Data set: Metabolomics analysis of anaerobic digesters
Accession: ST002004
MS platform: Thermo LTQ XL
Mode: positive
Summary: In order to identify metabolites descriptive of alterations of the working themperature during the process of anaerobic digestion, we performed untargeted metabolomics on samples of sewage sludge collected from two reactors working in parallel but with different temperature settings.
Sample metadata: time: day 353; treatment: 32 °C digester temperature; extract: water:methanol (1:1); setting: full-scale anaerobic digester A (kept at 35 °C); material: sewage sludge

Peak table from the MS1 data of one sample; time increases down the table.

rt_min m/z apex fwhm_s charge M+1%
9.04 588.332 7.6e3 10 - -
9.05 609.843 1.7e4 13 2 61
9.05 563.351 1.2e4 21 - -
9.05 98.975 1.2e4 14 - -
9.07 140.001 1.8e5 8 - -
9.07 86.096 3.0e4 28 - -
9.07 112.895 1.6e4 12 - -
9.07 288.191 1.5e4 12 - -
9.07 598.294 1.2e4 21 - -
9.07 406.202 1.0e4 59 - -
9.07 164.116 1.0e4 7 - -
9.08 64.015 2.9e5 4 - -
9.08 233.149 9.5e4 11 1 12
9.08 178.125 2.0e4 29 - -
9.08 162.148 1.1e4 10 - -
9.08 599.881 1.1e4 12 - -
9.08 273.030 8.8e3 12 - -
9.10 286.105 1.6e4 10 - -
9.10 155.087 1.5e4 21 - -
9.10 213.934 7.9e3 14 - -
9.11 105.042 1.0e4 10 - -
9.11 116.081 1.0e4 11 - -
9.11 391.303 9.0e3 6 - -
9.11 620.307 8.6e3 10 - -
9.11 391.284 8.5e3 9 - -
9.11 104.107 7.9e3 6 - -
9.13 390.300 1.8e4 13 - -
9.13 81.044 1.1e4 13 - -
9.13 182.031 9.4e3 26 - -
9.14 86.096 2.8e4 12 - -
9.14 595.829 1.1e4 12 - -
9.14 631.857 1.0e4 27 - -
9.14 221.095 8.7e3 9 - -
9.16 64.015 3.0e5 4 - -
9.16 136.940 1.3e5 16 - -
9.16 326.067 2.1e4 15 - -
9.16 573.814 1.8e4 9 - -
9.16 289.112 1.3e4 37 - -
9.16 114.892 1.2e4 31 - -
9.16 480.279 9.5e3 21 - -
9.16 124.095 7.6e3 7 - -
9.17 392.315 5.8e4 10 - -
9.17 455.347 2.1e4 58 - -
9.19 382.029 9.5e3 22 - -
9.19 306.264 8.8e3 14 - -
9.19 195.043 8.3e3 13 - -
9.20 193.142 8.3e3 13 - -
9.22 183.047 1.3e4 14 - -
9.22 179.035 9.7e3 19 - -
9.22 286.102 8.4e3 8 - -
9.22 321.131 8.0e3 15 - -
9.23 182.081 3.6e4 16 - -
9.23 398.002 1.3e4 57 - -
9.23 164.103 1.1e4 22 - -
9.25 64.015 3.1e5 10 - -
9.25 132.101 2.6e5 10 - -
9.25 170.128 6.2e4 12 - -
9.25 158.996 6.1e4 14 - -
9.25 297.991 2.2e4 39 - -
9.25 222.005 1.5e4 4 - -
9.25 335.110 1.2e4 23 - -
9.25 304.186 1.0e4 20 - -
9.25 585.363 9.9e3 13 - -
9.25 60.349 9.5e3 83 - -
9.25 218.943 8.8e3 11 - -
9.26 140.001 2.0e5 13 - -
9.26 60.057 1.5e4 40 - -
9.26 345.169 1.2e4 23 - -
9.26 197.058 8.6e3 13 - -
9.28 203.139 1.6e5 8 - -
9.28 165.109 5.8e4 6 - -
9.28 98.975 9.6e3 13 - -
9.28 701.493 9.5e3 4 - -
9.28 247.166 8.0e3 21 - -
9.28 198.950 7.6e3 10 - -
9.29 359.228 1.4e4 13 - -
9.29 309.098 1.3e4 5 - -
9.29 643.907 1.1e4 16 - -
9.29 611.354 8.4e3 13 - -
9.31 268.098 2.4e4 10 - -
9.31 241.049 9.9e3 24 - -
9.31 599.378 8.7e3 5 - -
9.32 192.141 7.2e4 35 - -
9.32 104.992 2.3e4 21 - -
9.32 278.955 1.9e4 19 - -
9.32 286.106 1.6e4 22 - -
9.32 463.301 1.3e4 9 - -
9.32 96.921 1.3e4 35 - -
9.32 621.393 1.1e4 24 - -
9.32 363.162 1.1e4 15 - -
9.32 345.213 9.4e3 13 - -
9.32 286.099 9.3e3 14 - -
9.32 207.159 8.6e3 47 - -
9.32 557.402 8.0e3 10 - -
9.37 112.895 2.3e4 41 - -
9.37 643.407 1.6e4 12 - -
9.37 217.004 1.2e4 13 - -
9.37 223.107 1.2e4 7 - -
9.37 305.087 8.8e3 13 - -
9.37 607.376 8.5e3 15 - -
9.37 234.917 7.7e3 15 - -
9.37 199.180 7.6e3 17 - -
9.38 60.044 3.6e5 13 - -
9.38 170.128 9.1e4 21 - -
9.38 288.117 1.7e4 16 - -
9.38 653.870 1.4e4 7 - -
9.38 567.328 1.2e4 46 - -
9.38 324.060 9.5e3 7 - -
9.38 346.051 8.0e3 10 - -
9.40 120.966 8.8e4 56 - -
9.40 81.987 4.3e4 45 - -
9.40 150.058 3.0e4 17 - -
9.40 330.042 1.7e4 21 - -
9.40 237.090 1.1e4 17 - -
9.41 379.136 2.0e4 17 - -
9.41 354.941 1.6e4 24 - -
9.41 104.107 1.2e4 6 - -
9.41 98.975 9.6e3 5 - -
9.41 158.986 9.3e3 23 - -
9.43 179.048 4.0e4 18 - -
9.43 498.363 1.0e4 6 - -
9.43 290.170 1.0e4 15 - -
9.43 665.419 8.1e3 23 2 117
9.44 158.996 6.9e4 45 - -
9.44 256.964 1.7e4 31 - -
9.44 268.098 1.3e4 7 - -
9.44 286.128 9.3e3 4 - -
9.44 449.217 7.6e3 6 - -
9.46 64.015 3.2e5 11 - -
9.46 181.028 1.9e5 92 1 5
9.46 348.053 2.4e4 10 - -
9.46 294.929 1.7e4 31 - -
9.46 419.276 1.2e4 39 - -
9.46 629.389 1.1e4 8 - -
9.47 196.952 1.1e5 62 - -
9.47 326.066 3.8e4 23 - -
9.47 324.992 1.2e4 13 - -
9.47 507.328 1.2e4 24 - -
9.47 213.934 8.2e3 5 - -
9.49 64.015 2.5e5 8 - -
9.49 136.940 2.4e5 21 - -
9.49 180.978 3.3e4 53 - -
9.49 289.113 1.4e4 31 - -
9.50 74.096 1.2e5 52 - -
9.50 325.073 5.4e4 17 - -
9.50 287.036 4.6e4 18 - -
9.50 260.044 2.0e4 21 - -
9.50 189.123 1.6e4 14 - -
9.50 98.975 1.3e4 13 - -
9.50 151.096 1.0e4 52 - -
9.50 675.882 1.0e4 7 - -
9.50 214.083 9.4e3 42 - -
9.50 607.376 8.5e3 7 - -
9.50 139.991 8.4e3 9 - -
9.52 158.012 2.9e4 57 - -
9.52 198.950 1.2e4 28 - -
9.52 246.144 1.1e4 20 - -
9.52 165.115 8.3e3 5 - -
9.52 407.188 7.7e3 6 - -
9.53 317.218 1.6e4 17 - -
9.53 223.074 1.1e4 31 - -
9.53 320.181 9.4e3 12 - -
9.55 304.063 1.8e4 15 - -
9.56 315.031 1.4e4 16 - -
9.56 346.163 9.1e3 20 - -
9.56 164.049 8.6e3 23 - -
9.58 164.106 3.2e4 14 - -
9.58 77.071 8.6e3 17 - -
9.59 364.284 8.7e4 7 1 17
9.59 219.017 8.1e4 48 - -
9.59 164.114 2.0e4 10 - -
9.59 144.982 9.2e3 25 - -
9.59 285.973 9.2e3 42 - -
9.61 60.044 3.4e5 4 1 2
9.61 384.082 2.6e4 28 - -
9.61 240.999 1.7e4 14 - -
9.61 467.188 1.1e4 16 - -
9.61 166.113 7.6e3 12 - -
9.62 64.015 3.5e5 6 - -
9.62 199.039 3.2e4 64 - -
9.62 200.026 1.7e4 9 - -
9.62 117.113 1.4e4 19 - -
9.62 423.162 1.3e4 20 - -
9.62 362.025 1.0e4 26 - -
9.62 218.943 9.8e3 28 - -
9.62 222.152 9.1e3 13 - -
9.64 60.044 3.3e5 3 1 2
9.64 74.096 1.3e5 28 - -
9.64 430.302 6.7e4 10 1 20
9.64 325.072 4.4e4 5 - -
9.64 218.033 3.5e4 58 - -
9.64 394.231 1.8e4 5 - -
9.64 309.098 1.6e4 9 - -
9.64 338.967 1.2e4 18 - -
9.64 220.075 1.0e4 13 - -
9.64 254.157 7.5e3 20 - -
9.65 219.134 7.1e4 19 - -
9.65 286.120 3.6e4 45 - -
9.65 164.106 3.4e4 5 - -
9.65 256.973 2.5e4 28 - -
9.65 286.105 2.3e4 12 - -
9.65 274.176 2.0e4 15 - -
9.65 410.204 2.0e4 9 - -
9.65 145.108 1.6e4 10 - -
9.65 290.171 1.4e4 13 - -
9.65 237.090 1.4e4 7 - -
9.65 306.263 1.1e4 29 - -
9.65 243.287 8.7e3 5 - -
9.66 523.301 2.6e4 33 - -
9.66 687.432 1.0e4 10 - -
9.68 60.044 3.1e5 3 - -
9.68 593.201 9.7e3 13 - -
9.69 203.139 1.1e5 11 1 20
9.69 83.060 8.9e3 13 - -
9.71 64.015 3.6e5 4 - -
9.71 60.044 3.4e5 4 - -
9.71 362.268 1.4e4 12 - -
9.71 463.302 1.4e4 25 - -
9.71 237.979 9.1e3 37 - -
9.71 193.143 8.0e3 9 - -
9.72 304.186 9.6e3 15 - -
9.72 372.249 9.0e3 17 - -
9.72 451.214 8.2e3 12 - -
9.74 326.067 4.0e4 32 - -
9.74 479.275 2.8e4 43 - -
9.74 286.127 1.7e4 38 - -
9.74 204.016 1.3e4 19 - -
9.75 164.116 2.0e4 6 - -
9.75 286.096 1.4e4 11 - -
9.75 511.213 1.1e4 13 - -
9.75 419.276 1.0e4 6 - -
9.75 150.094 9.2e3 13 - -
9.77 416.286 1.1e4 8 - -
9.77 719.911 1.1e4 12 - -
9.78 105.042 9.0e3 9 - -
9.78 81.044 8.1e3 45 - -
9.80 60.044 3.8e5 8 - -
9.80 123.091 2.1e5 26 - -
9.80 305.047 1.0e5 18 - -
9.80 192.141 7.9e4 21 - -
9.80 178.125 3.3e4 48 - -
9.80 316.985 1.6e4 41 - -
9.80 307.042 1.1e4 11 - -
9.81 136.940 1.8e5 5 - -
9.81 349.084 3.7e4 13 - -
9.81 138.938 2.2e4 59 - -
9.83 332.058 3.4e5 16 1 6
9.83 322.073 7.1e4 18 - -
9.83 326.066 3.5e4 14 - -
9.83 72.080 1.2e4 15 - -
9.83 507.314 1.2e4 8 - -
9.83 305.087 9.1e3 21 - -
9.83 262.025 8.8e3 13 - -
9.83 382.029 8.4e3 22 - -
9.84 64.015 3.5e5 8 - -
9.84 370.014 3.3e4 18 - -
9.84 260.160 3.2e4 16 - -
9.84 104.992 2.0e4 15 - -
9.84 343.003 1.9e4 20 - -
9.84 303.202 7.5e3 7 - -
9.86 189.123 3.8e4 17 - -
9.86 316.063 2.8e4 13 - -
9.86 124.095 1.5e4 16 - -
9.86 299.036 1.5e4 13 - -
9.86 543.386 1.4e4 8 - -
9.86 524.304 8.1e3 17 - -
9.87 212.086 2.2e4 12 - -
9.87 205.118 1.2e4 17 - -
9.87 77.071 1.1e4 23 - -
9.87 124.087 8.6e3 11 - -
9.87 115.086 7.5e3 15 - -
9.89 88.075 1.0e5 47 - -
9.90 176.139 3.7e5 9 - -
9.90 60.044 3.4e5 4 - -
9.90 156.041 2.1e4 8 - -
9.90 104.992 1.6e4 15 - -
9.90 286.098 1.5e4 13 - -
9.90 309.095 8.8e3 4 - -
9.92 246.144 1.5e4 14 - -
9.93 224.070 3.5e4 18 - -
9.93 146.094 1.9e4 13 - -
9.95 183.047 1.2e4 29 - -
9.95 354.039 1.1e4 14 - -
9.95 480.279 1.0e4 31 - -
9.95 493.651 8.4e3 5 - -
9.96 64.015 3.2e5 8 - -
9.96 136.940 2.1e5 12 - -
9.96 308.095 1.9e5 40 1 9
9.96 197.059 3.7e4 11 - -
9.96 620.398 2.6e4 6 - -
9.96 435.250 2.2e4 13 - -
9.96 571.220 1.2e4 7 - -
9.96 117.113 9.3e3 7 - -
9.98 60.044 3.8e5 13 - -
9.98 192.141 7.5e4 11 - -
9.98 222.152 1.0e4 10 - -
9.98 150.094 9.4e3 9 - -
9.99 164.106 5.7e4 6 - -
9.99 164.112 5.4e4 12 - -
9.99 247.057 3.9e4 6 - -
9.99 656.470 2.7e4 5 - -
9.99 212.087 1.5e4 9 - -
9.99 327.071 8.5e3 10 - -
10.01 263.178 7.5e4 4 - -
10.01 281.189 7.0e4 4 - -
10.01 449.216 5.9e4 4 - -
10.01 104.107 1.5e4 11 - -
10.02 165.109 2.3e5 10 1 7
10.02 246.206 3.2e4 22 - -
10.02 286.108 2.6e4 5 - -
10.02 330.151 2.1e4 4 - -
10.02 343.018 2.1e4 5 - -
10.02 222.112 2.0e4 4 - -
10.02 274.273 1.6e4 6 - -
10.02 144.101 1.3e4 6 - -
10.02 286.128 1.2e4 6 - -
10.02 306.263 9.8e3 5 - -
10.04 502.373 2.1e4 27 - -
10.04 158.985 8.3e3 4 - -
10.05 304.062 2.5e4 5 - -
10.05 598.415 1.3e4 11 - -
10.07 303.036 1.8e4 16 - -
10.08 302.992 3.4e4 15 - -
10.08 320.075 2.4e4 13 - -
10.08 320.176 1.2e4 7 - -
10.10 268.097 4.7e4 11 - -
10.10 319.928 1.5e4 21 - -
10.11 605.127 2.9e5 11 1 20
10.11 320.088 6.6e4 7 - -
10.11 630.668 1.9e4 11 - -
10.11 320.260 1.5e4 18 - -
10.11 301.847 9.2e3 8 - -
10.13 307.059 2.2e4 14 - -
10.13 320.012 1.5e4 8 - -
10.13 320.117 1.2e4 7 - -
10.14 303.143 3.6e4 15 - -
10.14 303.039 2.7e4 15 - -
10.14 303.096 2.6e4 21 - -
10.14 370.295 2.6e4 21 - -
10.14 361.121 1.6e4 19 - -
10.16 305.071 1.4e5 16 1 10
10.16 303.076 1.4e5 18 - -
10.16 304.063 6.4e4 11 - -
10.16 303.094 3.6e4 18 - -
10.16 343.020 1.8e4 8 - -
10.16 546.399 1.6e4 23 - -
10.16 82.096 1.2e4 5 - -
10.16 199.180 1.0e4 11 - -
10.16 79.839 9.8e3 6 - -
10.17 268.103 7.0e4 27 1 13
10.17 303.086 4.9e4 17 - -
10.17 326.053 1.1e4 6 - -
10.18 303.060 1.7e5 18 - -
10.18 165.109 1.2e5 5 - -
10.18 322.098 6.1e4 15 - -
10.18 303.050 4.9e4 15 - -
10.18 303.043 3.7e4 15 - -
10.18 362.105 1.3e4 15 - -
10.20 320.078 2.5e4 19 - -
10.20 305.056 1.8e4 17 - -
10.20 132.101 1.3e4 26 - -
10.20 146.099 1.1e4 17 - -
10.20 503.377 9.6e3 7 - -
10.21 320.103 6.5e4 16 - -
10.21 458.347 2.9e4 25 - -
10.21 320.111 2.6e4 13 - -
10.21 320.108 2.3e4 19 - -
10.23 613.639 1.7e4 6 - -
10.23 279.159 1.6e4 25 - -
10.23 320.120 1.4e4 11 - -
10.24 88.075 8.6e4 19 - -
10.24 303.045 2.7e4 12 - -
10.24 303.107 1.2e4 7 - -
10.24 165.116 1.2e4 15 - -
10.24 306.263 1.1e4 22 - -
10.24 194.571 1.0e4 19 - -
10.26 60.044 3.8e5 9 - -
10.26 303.077 9.1e4 9 - -
10.26 320.085 5.0e4 6 - -
10.26 288.117 2.9e4 31 - -
10.26 164.140 1.3e4 7 - -
10.27 229.154 3.3e4 10 - -
10.27 414.321 2.6e4 27 - -
10.27 289.112 2.3e4 16 - -
10.27 286.098 2.1e4 21 - -
10.27 286.126 1.7e4 19 - -
10.27 401.036 1.7e4 27 - -
10.27 412.796 1.4e4 9 - -
10.27 164.126 7.7e3 5 - -
10.29 165.109 2.1e5 9 - -
10.29 60.063 1.7e4 13 - -
10.29 242.087 1.7e4 19 - -
10.29 151.096 1.3e4 29 - -
10.30 277.052 3.6e4 11 - -
10.30 77.071 1.4e4 12 - -
10.30 164.120 1.2e4 9 - -
10.30 222.112 1.1e4 8 - -
10.30 269.106 1.0e4 8 - -
10.30 114.091 9.2e3 6 - -
10.32 286.120 5.1e4 19 - -
